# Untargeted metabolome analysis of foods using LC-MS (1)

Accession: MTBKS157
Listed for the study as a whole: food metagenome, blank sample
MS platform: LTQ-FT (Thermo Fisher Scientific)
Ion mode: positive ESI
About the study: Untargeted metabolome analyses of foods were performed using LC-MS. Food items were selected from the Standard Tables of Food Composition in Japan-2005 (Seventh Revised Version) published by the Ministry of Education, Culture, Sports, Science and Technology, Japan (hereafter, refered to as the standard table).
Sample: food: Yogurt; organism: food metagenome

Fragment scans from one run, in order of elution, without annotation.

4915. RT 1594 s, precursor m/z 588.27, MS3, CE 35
strong (>30%): 570.2393
medium (5-30%): 346.2993 358.2448 395.2400 473.2571 524.2216 534.3245 552.3327
weak (<5%): 231.1628 458.9898

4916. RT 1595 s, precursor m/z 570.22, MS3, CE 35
strong (>30%): 552.3766
medium (5-30%): 328.0317 358.0546 437.3975 439.1924 457.1475 465.2731 507.6734 534.1409 542.2291

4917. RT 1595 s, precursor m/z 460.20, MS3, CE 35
strong (>30%): 424.2258 442.2624
medium (5-30%): 432.2925
weak (<5%): 272.0662 359.3167 361.2287 406.1682 407.3772 414.0962 416.2323

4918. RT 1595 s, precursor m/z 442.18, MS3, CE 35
strong (>30%): 343.1839 424.1788
medium (5-30%): 254.2601 272.1439 396.4439 397.2848 398.2802 406.1611 407.2451 425.3423

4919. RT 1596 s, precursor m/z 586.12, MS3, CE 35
strong (>30%): 227.3017 244.9494 457.1846 568.1749
medium (5-30%): 185.2367 258.3829 394.9455 456.4659 540.0095 549.5333

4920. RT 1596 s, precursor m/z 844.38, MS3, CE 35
strong (>30%): 456.3088 585.3862 698.4786
medium (5-30%): 341.2343 670.2271 826.5800 827.3391
weak (<5%): 405.4540 567.3714 782.4377

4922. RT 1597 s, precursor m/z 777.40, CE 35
strong (>30%): 542.3472 551.3490 560.3260 569.3497 587.2767 640.4119 658.3879 759.3695
medium (5-30%): 541.4161 561.3167

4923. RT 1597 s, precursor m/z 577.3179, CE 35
strong (>30%): 442.1876 460.2385 461.3062
medium (5-30%): 424.1802 425.2607 443.3028 541.3471 542.3622 559.2998 560.3772

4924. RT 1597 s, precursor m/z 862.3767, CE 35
strong (>30%): 586.0239 698.3593 699.2433 716.2744 844.5339
medium (5-30%): 457.4100 603.2601 680.5639 681.3942 845.5040

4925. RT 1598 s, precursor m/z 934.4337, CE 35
strong (>30%): 652.4328 670.2390 746.5002 751.4243 769.3315 787.4453
medium (5-30%): 599.3904 653.3179 752.4576 916.3287

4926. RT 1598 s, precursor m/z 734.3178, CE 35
strong (>30%): 571.2270 588.2390 589.3465
medium (5-30%): 458.1690 552.2509 553.4153 561.2701 570.2532 699.4081 717.3201

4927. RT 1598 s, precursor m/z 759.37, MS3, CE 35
strong (>30%): 551.3055 569.3257 587.3227 741.4123
medium (5-30%): 298.2059 470.4605 488.2150 542.3215 640.2511 723.4240

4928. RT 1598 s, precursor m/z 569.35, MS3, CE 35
strong (>30%): 551.3268
medium (5-30%): 252.1183 353.1981 399.3875 422.1916 440.2400 452.1085 524.3925 533.9570 541.3230

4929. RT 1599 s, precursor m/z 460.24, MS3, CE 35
strong (>30%): 424.3094 442.2388
medium (5-30%): 272.2493 343.1391 361.3345 432.2738
weak (<5%): 359.2113 396.7970 414.2664 415.3136

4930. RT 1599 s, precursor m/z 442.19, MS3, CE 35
strong (>30%): 424.2482
medium (5-30%): 272.2843 325.1806 342.9457 396.9852 406.2473 407.2705 414.2167 425.2584
weak (<5%): 254.2363

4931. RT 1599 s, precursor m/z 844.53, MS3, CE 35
strong (>30%): 456.2892 585.3188 698.4091 826.5650 827.6074
medium (5-30%): 451.2095 473.1000 680.7027
weak (<5%): 472.1473 699.5689

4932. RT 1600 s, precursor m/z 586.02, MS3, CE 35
strong (>30%): 355.8728 457.1882 540.1977 568.3880
medium (5-30%): 185.0206 245.0511 374.4914 456.2731 558.0877 566.8801

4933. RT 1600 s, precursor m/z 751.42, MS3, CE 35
strong (>30%): 652.3207 733.4347
medium (5-30%): 563.2105 581.3103 599.4870 617.1464 715.0488 723.4443
weak (<5%): 634.2103 707.4752

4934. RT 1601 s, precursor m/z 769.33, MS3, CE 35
strong (>30%): 670.1523 751.6437
medium (5-30%): 371.5102 434.2204 644.5165 653.1124 715.2311 725.7034 733.2644 752.6501

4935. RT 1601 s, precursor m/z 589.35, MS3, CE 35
strong (>30%): 571.2136
medium (5-30%): 326.2017 345.2303 346.1547 347.2136 358.0862 439.6349 442.2430 545.6652 553.1475

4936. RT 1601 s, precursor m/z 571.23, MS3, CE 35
strong (>30%): 553.3107
medium (5-30%): 284.2899 310.2290 322.0657 326.3051 359.2719 425.3583 440.4977 452.0518 535.0629

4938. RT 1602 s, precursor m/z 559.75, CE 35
strong (>30%): 260.2367 486.4780 504.2328 541.7125 550.9014
medium (5-30%): 385.2545 389.0924 463.7397 469.0580 542.5035

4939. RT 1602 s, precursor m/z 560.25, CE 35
strong (>30%): 260.1487 486.5926 487.2755 499.3843 504.2501 542.0018 542.7267 550.7779
medium (5-30%): 385.2991 505.2853

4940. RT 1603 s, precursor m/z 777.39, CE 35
strong (>30%): 560.3342 569.3785 587.2868 640.2759 658.3826 759.4832
medium (5-30%): 541.5374 542.4035 551.3135 561.3493

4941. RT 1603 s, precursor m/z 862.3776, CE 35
strong (>30%): 586.2420 698.3166 699.3253 716.4103 844.4692
medium (5-30%): 585.4585 603.3127 680.4482 681.2476 845.2451

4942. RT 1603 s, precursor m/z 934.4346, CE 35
strong (>30%): 652.2820 653.2820 670.2963 746.3431 751.3652 769.3311 787.3644
medium (5-30%): 617.4130 752.4195 916.4815

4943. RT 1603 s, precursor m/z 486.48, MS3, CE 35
strong (>30%): 468.2616 469.2526 477.7397
medium (5-30%): 371.3240 398.4458 424.4302 450.6747 451.3251

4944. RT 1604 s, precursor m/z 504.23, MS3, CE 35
strong (>30%): 244.9757 260.0580 358.2373
medium (5-30%): 147.1287 243.2475 469.3334 486.2845 487.0221
weak (<5%): 477.3129

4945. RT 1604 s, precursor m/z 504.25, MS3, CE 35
strong (>30%): 147.1166 166.5219 244.9973 260.2307 358.0061 486.0291
medium (5-30%): 217.1717 329.7327 363.9520 468.2130

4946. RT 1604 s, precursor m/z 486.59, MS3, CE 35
strong (>30%): 340.3316 468.0833 469.2174 477.8185
medium (5-30%): 312.6110 358.0547 367.9706 383.2842 422.5427 430.0898

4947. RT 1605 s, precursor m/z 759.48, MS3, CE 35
strong (>30%): 551.1829 569.3414 587.2744 741.3566
medium (5-30%): 399.1437 453.4228 470.3620 534.1630 640.4650 715.6443

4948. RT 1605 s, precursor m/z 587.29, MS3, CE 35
strong (>30%): 569.2621
medium (5-30%): 470.2890 551.3460
weak (<5%): 353.3946 387.1731 399.3220 416.8079 440.4376 500.2598 552.1772

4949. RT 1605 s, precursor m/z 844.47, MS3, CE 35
strong (>30%): 456.4001 698.4344 826.4693
medium (5-30%): 341.2199 438.2777 487.3074 585.2006 653.4537 759.4178 827.5140

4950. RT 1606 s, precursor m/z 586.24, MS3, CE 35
strong (>30%): 245.0882 356.0912 374.0827 439.2007 457.1213 568.1208
medium (5-30%): 438.2573 539.9128 558.1647

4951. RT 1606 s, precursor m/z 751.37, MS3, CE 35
strong (>30%): 652.3867
medium (5-30%): 571.2612 581.0451 723.3750 733.0690
weak (<5%): 420.3399 434.4267 563.1959 634.5639 733.7419

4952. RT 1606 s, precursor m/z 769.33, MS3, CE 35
strong (>30%): 653.3195 670.1762 724.3507 733.2985 751.4342 752.4391
medium (5-30%): 538.3209 599.3300 715.1300 741.6550

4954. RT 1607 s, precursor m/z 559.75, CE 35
strong (>30%): 260.2390 385.2771 504.1815 541.9924 550.9155
medium (5-30%): 257.1527 371.1763 389.2454 533.2241 542.8859

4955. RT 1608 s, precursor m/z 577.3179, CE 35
strong (>30%): 442.2257 460.2367
medium (5-30%): 424.2484 541.4221 559.3714
weak (<5%): 343.1531 371.2879 389.1503 432.2234 523.2303

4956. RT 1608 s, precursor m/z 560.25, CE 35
strong (>30%): 499.4064 504.2098 541.9324 550.8063
medium (5-30%): 260.1876 385.1468 389.2545 469.2143 487.3060 542.8429

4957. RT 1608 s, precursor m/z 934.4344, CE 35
strong (>30%): 670.2912 746.3873 751.3046 769.3685 787.3862
medium (5-30%): 599.4628 652.2910 653.2697 752.3773 916.3438

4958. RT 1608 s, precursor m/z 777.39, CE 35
strong (>30%): 560.3224 569.2246 587.3405 640.3554 658.3788 759.3740
medium (5-30%): 542.3136 551.1876 559.2794 561.4716

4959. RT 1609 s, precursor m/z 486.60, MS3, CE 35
strong (>30%): 477.6157
medium (5-30%): 311.9385 371.2112 430.1792 451.3863 468.3326 469.0713 472.9125

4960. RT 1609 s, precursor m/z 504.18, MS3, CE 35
strong (>30%): 260.2841 358.1791
weak (<5%): 368.6878 405.7296

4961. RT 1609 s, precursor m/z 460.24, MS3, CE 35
strong (>30%): 424.2372 442.2276
medium (5-30%): 272.1550 432.2375
weak (<5%): 242.0612 254.3351 288.2314 342.9300 361.2363 407.0847

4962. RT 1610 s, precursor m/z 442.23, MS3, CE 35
strong (>30%): 343.1664 424.2260
medium (5-30%): 379.2235 397.2161 406.2852 407.2587 414.3016 425.2302
weak (<5%): 325.3000 326.0379

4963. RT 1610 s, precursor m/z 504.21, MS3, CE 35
strong (>30%): 245.0044 260.0490 358.1398
medium (5-30%): 224.6391 225.9871 243.0979 330.1685 383.4325 486.2570

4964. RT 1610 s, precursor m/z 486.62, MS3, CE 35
strong (>30%): 468.2940 469.3570 470.4348 477.9248
medium (5-30%): 385.2505 407.6097 424.3826 450.4853 451.3992 472.7132

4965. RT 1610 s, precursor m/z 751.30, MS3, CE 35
strong (>30%): 652.3588 733.4547
medium (5-30%): 433.9688 581.2880 634.4623 715.3008 716.5590 723.5185 734.3552
weak (<5%): 494.2258

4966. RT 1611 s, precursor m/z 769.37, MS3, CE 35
strong (>30%): 653.2836 725.5610 751.4932 752.5482
medium (5-30%): 408.4699 581.5779 589.9848 652.5214 670.4526 724.3176

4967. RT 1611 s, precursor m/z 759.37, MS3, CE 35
strong (>30%): 452.2340 551.3464 569.2795 587.3999 741.4246
medium (5-30%): 325.1605 470.0965 534.2743 595.6096 622.2667

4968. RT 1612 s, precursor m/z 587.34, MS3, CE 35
strong (>30%): 551.2796 569.2856
medium (5-30%): 343.2175 440.4479 453.2877 543.8485
weak (<5%): 260.1348 470.3092 558.7927

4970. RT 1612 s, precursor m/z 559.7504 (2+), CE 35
strong (>30%): 859.3423 972.4355
medium (5-30%): 260.1680 486.6128 504.2985 542.1022 615.3737 730.3355 734.4167 954.3715

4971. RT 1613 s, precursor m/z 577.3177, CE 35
strong (>30%): 442.2435 460.2780
medium (5-30%): 371.2686 389.3052 424.1956 432.3135 541.2834 559.3398
weak (<5%): 343.1826 523.1870

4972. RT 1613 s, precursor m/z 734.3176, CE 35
strong (>30%): 570.2519 588.3408
medium (5-30%): 358.2446 457.1844 475.1953 504.3464 552.2918 560.2754 698.4874 716.3052

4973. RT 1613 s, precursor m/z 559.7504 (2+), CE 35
strong (>30%): 615.3380 859.3699 972.4420 973.4573
medium (5-30%): 486.5556 504.2971 542.0394 730.3298 954.4789 955.3467

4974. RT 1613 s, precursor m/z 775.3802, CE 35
strong (>30%): 541.3771 559.2693
medium (5-30%): 345.1359 490.2052 523.3877 531.2915 561.3981 757.3886
weak (<5%): 452.1501 513.3555

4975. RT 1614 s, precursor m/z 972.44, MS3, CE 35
strong (>30%): 954.4413 955.5029
medium (5-30%): 698.5364 710.4393 714.2352 807.4944 809.1909 857.5817 936.5128 937.5319

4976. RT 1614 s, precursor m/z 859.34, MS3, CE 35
strong (>30%): 841.3735 842.2967
medium (5-30%): 469.3572 567.2986 603.3375 712.6517 713.3651 806.5356 823.3608 824.5102

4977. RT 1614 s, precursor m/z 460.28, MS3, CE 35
strong (>30%): 424.2165 442.2899
medium (5-30%): 272.1625 288.1575 343.2932 361.1676 425.2588 432.2858
weak (<5%): 325.2153 359.1905

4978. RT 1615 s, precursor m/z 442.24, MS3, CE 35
strong (>30%): 424.2504
medium (5-30%): 272.3255 325.2958 343.1963 396.2181 397.1586 406.3426
weak (<5%): 326.1476 341.0927 407.2094

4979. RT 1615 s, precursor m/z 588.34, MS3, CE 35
strong (>30%): 570.2390
medium (5-30%): 344.1714 346.1548 358.3028 457.1992 524.2118 534.5626 542.4233 552.3867 570.8747

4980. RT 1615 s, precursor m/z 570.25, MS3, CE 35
strong (>30%): 552.3306
medium (5-30%): 358.1038 394.2103 439.2558 441.2197 457.0446 469.5524 525.3677 534.4424 553.2248

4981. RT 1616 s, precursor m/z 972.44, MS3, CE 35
strong (>30%): 954.5408 955.3614
medium (5-30%): 474.2238 610.0972 712.3817 714.3288 826.2758 919.2818 936.5897 937.4759

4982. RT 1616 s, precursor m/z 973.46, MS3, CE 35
strong (>30%): 955.4333
medium (5-30%): 457.5660 609.7012 713.8738 732.6137 842.4490 937.3690 938.6796 954.8326 956.4792

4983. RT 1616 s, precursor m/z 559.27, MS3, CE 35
strong (>30%): 541.3752
medium (5-30%): 523.3975 531.4243
weak (<5%): 375.3024 401.4254 422.3042 452.3369 497.4506 498.3320 505.3923

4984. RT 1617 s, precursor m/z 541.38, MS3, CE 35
strong (>30%): 513.3214 523.3555
medium (5-30%): 294.1312 345.1914 357.2959 428.2676 470.4064 477.2146 495.2365 505.3947

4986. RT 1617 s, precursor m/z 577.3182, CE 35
strong (>30%): 442.2186 460.1990
medium (5-30%): 371.1299 389.1415 424.1758 432.3004 523.3401 541.3755 559.2259
weak (<5%): 343.1882

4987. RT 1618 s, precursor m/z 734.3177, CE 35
strong (>30%): 570.3259 588.2634
medium (5-30%): 346.2266 358.1941 457.1044 475.2713 504.3223 552.2351 560.3000 716.1996

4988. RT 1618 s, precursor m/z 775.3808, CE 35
strong (>30%): 541.3150 559.3035
medium (5-30%): 490.2953 513.2169 523.2923 531.3712 561.3561 757.4533
weak (<5%): 656.4340 739.3537

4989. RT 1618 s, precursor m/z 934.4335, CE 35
strong (>30%): 653.3934 670.3499 671.2764 747.3742 752.4047 769.3557 770.4064 787.5750 788.4333
medium (5-30%): 746.4590

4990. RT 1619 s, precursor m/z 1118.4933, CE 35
strong (>30%): 842.2832 955.1980 972.4680 1100.5774
medium (5-30%): 580.3667 598.3015 713.3447 841.3981 954.2671 1101.4792

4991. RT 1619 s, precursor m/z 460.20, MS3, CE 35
strong (>30%): 424.3036 442.2640
medium (5-30%): 272.0255 432.1142
weak (<5%): 254.0956 359.2096 361.1872 398.3412 406.1697 416.3427

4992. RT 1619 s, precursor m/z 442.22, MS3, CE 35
strong (>30%): 424.2104
medium (5-30%): 254.1470 272.2412 343.0851 379.1376 397.2887 406.2494 425.2779
weak (<5%): 378.1783 413.7587

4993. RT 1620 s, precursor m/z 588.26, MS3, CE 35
strong (>30%): 570.3386
medium (5-30%): 328.2625 346.1707 358.3073 457.2681 552.3292 560.4113
weak (<5%): 326.1055 459.3618 534.3734

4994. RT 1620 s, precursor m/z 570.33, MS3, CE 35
strong (>30%): 457.2585 552.3106
medium (5-30%): 298.4297 326.1501 358.2802 423.2198 439.2523 441.2963 534.2678 542.2875

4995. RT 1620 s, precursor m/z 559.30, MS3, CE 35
strong (>30%): 541.2504
medium (5-30%): 523.3124
weak (<5%): 187.2991 288.1811 345.2542 375.1379 412.1404 446.5692 513.1343 531.2255

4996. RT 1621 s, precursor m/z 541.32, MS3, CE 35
strong (>30%): 523.2454
medium (5-30%): 344.9619 355.1827 410.2490 452.2543 495.2930 496.3649 505.2591 513.3788
weak (<5%): 394.0021

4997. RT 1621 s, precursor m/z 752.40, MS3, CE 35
strong (>30%): 653.4197 734.4398
medium (5-30%): 582.1791 652.5029 706.5331 708.5901 716.4290 724.2825 735.3231
weak (<5%): 541.3001

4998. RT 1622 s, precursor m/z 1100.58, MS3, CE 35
strong (>30%): 712.4791 841.4728 926.4556 954.6669 1083.5664
medium (5-30%): 597.5131 668.2233 695.5513 1070.2433 1082.5146

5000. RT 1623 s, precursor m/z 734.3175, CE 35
strong (>30%): 570.3510 588.3337
medium (5-30%): 346.2684 358.1100 457.1314 475.2264 504.2462 552.2797 560.3356 716.3592

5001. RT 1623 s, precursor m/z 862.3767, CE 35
strong (>30%): 586.1081 698.3195 699.3546 716.4126 844.4033
medium (5-30%): 457.2518 603.3333 653.2816 680.4780 845.3151

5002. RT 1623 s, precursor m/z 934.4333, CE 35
strong (>30%): 653.2927 670.3790 671.3766 747.3747 751.2735 752.3945 769.3917 770.3541 787.4390 788.4771

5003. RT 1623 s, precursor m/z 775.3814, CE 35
strong (>30%): 541.2787 559.3560
medium (5-30%): 513.3578 523.3480 531.3047 561.2676 757.4174
weak (<5%): 345.0881 470.2238 490.3107

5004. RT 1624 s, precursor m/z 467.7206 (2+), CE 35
strong (>30%): 617.3471 769.3497 787.3428
medium (5-30%): 318.2192 447.2856 449.6701 455.6334 458.7351 626.0788 746.4505

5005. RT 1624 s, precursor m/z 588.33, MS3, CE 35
strong (>30%): 346.2061 552.2309 570.2659
medium (5-30%): 344.3497 358.2567 437.3986 441.2980 455.1555 457.1379 459.3176

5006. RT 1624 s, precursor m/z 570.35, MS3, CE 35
strong (>30%): 552.3254
medium (5-30%): 245.1629 298.2603 326.2327 328.1622 358.0355 457.3931 524.1734 525.3536 534.4816

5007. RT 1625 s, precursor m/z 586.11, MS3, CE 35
strong (>30%): 245.0155 356.0458 456.3819 457.2577 558.0218 567.3817 568.2411
medium (5-30%): 184.9626 373.7151 374.3751

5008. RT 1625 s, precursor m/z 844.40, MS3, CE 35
strong (>30%): 456.3525 585.3708 698.4327 826.5314 827.4782
medium (5-30%): 568.2434 588.5052 670.5541 716.5076 808.3605

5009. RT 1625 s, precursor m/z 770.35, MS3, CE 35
strong (>30%): 752.5029 753.4962
medium (5-30%): 599.4285 600.2679 654.4127 670.0895 671.3312 733.6052 734.4966 751.4713

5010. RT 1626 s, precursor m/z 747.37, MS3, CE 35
strong (>30%): 500.4396 501.3530 582.3795 599.3831 600.3976
medium (5-30%): 430.4440 502.5820 572.7619 711.5352 729.1602

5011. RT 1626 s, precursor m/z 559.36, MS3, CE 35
strong (>30%): 541.3583
medium (5-30%): 523.3275 531.3272
weak (<5%): 355.4159 375.2956 446.3398 470.0082 488.1646 498.2913 513.4523

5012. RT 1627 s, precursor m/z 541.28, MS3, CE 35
strong (>30%): 513.4902 523.4139
medium (5-30%): 298.1072 309.1971 345.2906 355.3372 477.3018 479.4227 480.2872 496.2996

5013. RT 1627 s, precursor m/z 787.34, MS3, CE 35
strong (>30%): 751.3693 769.3615
medium (5-30%): 617.3454 670.4251
weak (<5%): 535.3544 553.1384 587.2802 680.3048 733.5087 752.2018

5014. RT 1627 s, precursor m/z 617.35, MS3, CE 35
strong (>30%): 581.3271 599.3219
medium (5-30%): 429.3276 564.4150 608.1733
weak (<5%): 434.5735 552.7961 563.2944 571.1724 582.3685

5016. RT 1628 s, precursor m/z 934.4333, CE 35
strong (>30%): 652.3572 670.3369 746.4875 751.3759 769.2687 787.3946
medium (5-30%): 581.5154 599.3917 653.2005 916.3305

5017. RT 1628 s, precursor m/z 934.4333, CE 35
strong (>30%): 653.4540 671.3881 747.5740 751.3379 752.4246 769.4144 770.4737 787.4178 788.4217
medium (5-30%): 670.2704

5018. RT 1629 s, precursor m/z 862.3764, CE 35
strong (>30%): 586.1824 698.3628 699.3102 716.4117 844.4617
medium (5-30%): 358.1986 457.2938 603.2535 681.3416 845.4006

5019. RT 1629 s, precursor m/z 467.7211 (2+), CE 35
strong (>30%): 617.2630 787.4212
medium (5-30%): 318.1143 449.7740 455.4473 458.7557 599.3139 626.0911 688.3714 769.3165

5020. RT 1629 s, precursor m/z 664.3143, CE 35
strong (>30%): 533.2515 646.3596
medium (5-30%): 416.3449 428.3277 434.2105 446.1883 497.3479 509.4467 515.3898 628.4257

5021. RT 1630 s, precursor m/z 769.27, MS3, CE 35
strong (>30%): 751.4730 752.2256
medium (5-30%): 385.5496 652.5014 653.2307 662.3736 670.0068 724.8955 733.3923 734.3279

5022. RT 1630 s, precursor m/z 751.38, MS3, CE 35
strong (>30%): 652.3537 723.3573 733.4709
medium (5-30%): 563.3103 581.4654 634.5224 707.4263 715.3649 734.4252
weak (<5%): 705.7325

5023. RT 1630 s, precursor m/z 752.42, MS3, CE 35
strong (>30%): 653.4943 734.3688
medium (5-30%): 564.1937 582.4003 652.2419 652.8931 717.3575 724.3156
weak (<5%): 282.1282 735.6808

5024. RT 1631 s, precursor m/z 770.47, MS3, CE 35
strong (>30%): 752.5289
medium (5-30%): 402.2775 600.2625 601.6672 635.9435 654.2658 726.6447 734.5290 735.5576 753.5366

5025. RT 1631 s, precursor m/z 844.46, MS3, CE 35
strong (>30%): 456.4625 698.4503
medium (5-30%): 257.2046 401.2643 421.1210 585.2932 653.3501 716.7199 826.4778 827.3493

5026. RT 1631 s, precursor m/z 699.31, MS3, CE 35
strong (>30%): 586.1984 653.3017 681.4354
medium (5-30%): 312.8051 358.4121 457.2926 487.1680 523.0980 671.0386 680.3906

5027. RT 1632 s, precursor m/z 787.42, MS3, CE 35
strong (>30%): 751.3145 769.2899
medium (5-30%): 653.2219 670.2994 724.0003 752.3940
weak (<5%): 470.1171 488.5423 589.3420 688.4484

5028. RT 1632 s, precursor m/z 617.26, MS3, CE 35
strong (>30%): 581.3704 599.4864
medium (5-30%): 563.3038 598.8705
weak (<5%): 500.4885 564.4876 572.8333 582.4836 589.4767 608.8832

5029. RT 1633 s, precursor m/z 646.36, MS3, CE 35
strong (>30%): 416.2762 497.4813 515.4014 611.3602 628.3287 629.3869
medium (5-30%): 268.0737 329.4145 500.3411 592.3276

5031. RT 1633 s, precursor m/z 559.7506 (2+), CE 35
strong (>30%): 972.4380
medium (5-30%): 486.5757 504.2914 542.1213 615.3229 730.4497 734.2612 859.3986 954.4219 955.4664

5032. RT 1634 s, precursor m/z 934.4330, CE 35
strong (>30%): 652.4026 670.3218 746.4666 751.3919 769.3558 787.5216
medium (5-30%): 599.3047 653.1554 752.3627 916.5167

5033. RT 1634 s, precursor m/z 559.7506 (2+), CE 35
strong (>30%): 972.4290 973.4318
medium (5-30%): 486.6172 499.3770 504.2247 615.3132 730.3212 859.3558 954.4241 955.4174

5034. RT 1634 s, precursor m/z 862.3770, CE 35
strong (>30%): 586.3085 698.4771 699.2693 716.2875 844.4201
medium (5-30%): 457.1544 585.4662 603.3456 680.3661 681.3759

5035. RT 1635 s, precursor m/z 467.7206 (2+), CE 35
strong (>30%): 617.3112 769.3621 787.4053
medium (5-30%): 147.8882 318.2145 447.1429 449.8261 455.4713 599.3731 751.3746

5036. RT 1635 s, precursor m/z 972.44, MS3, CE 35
strong (>30%): 954.4745 955.5576
medium (5-30%): 609.4252 710.2745 742.3454 826.1125 844.4350 857.3839 936.2342 937.4070

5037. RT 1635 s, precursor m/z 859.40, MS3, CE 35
strong (>30%): 841.3818 842.3680
medium (5-30%): 567.3639 666.3560 684.3062 713.1771 714.1826 806.1940 823.8339 824.4918

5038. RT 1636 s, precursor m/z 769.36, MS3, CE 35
strong (>30%): 670.2431 733.4830 751.3951 752.3955
medium (5-30%): 599.3127 653.4355 741.3763
weak (<5%): 581.3276 634.9902 725.5952

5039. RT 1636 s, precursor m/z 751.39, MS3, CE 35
strong (>30%): 652.3469
medium (5-30%): 581.2326 707.5425 715.6428 723.3993 733.4199 734.5081
weak (<5%): 522.2081 599.1965 634.5082

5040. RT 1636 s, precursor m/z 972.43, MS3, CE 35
strong (>30%): 954.5121 955.6197
medium (5-30%): 698.3738 699.2867 712.3106 826.5544 844.4073 857.3426 936.4742 937.4949
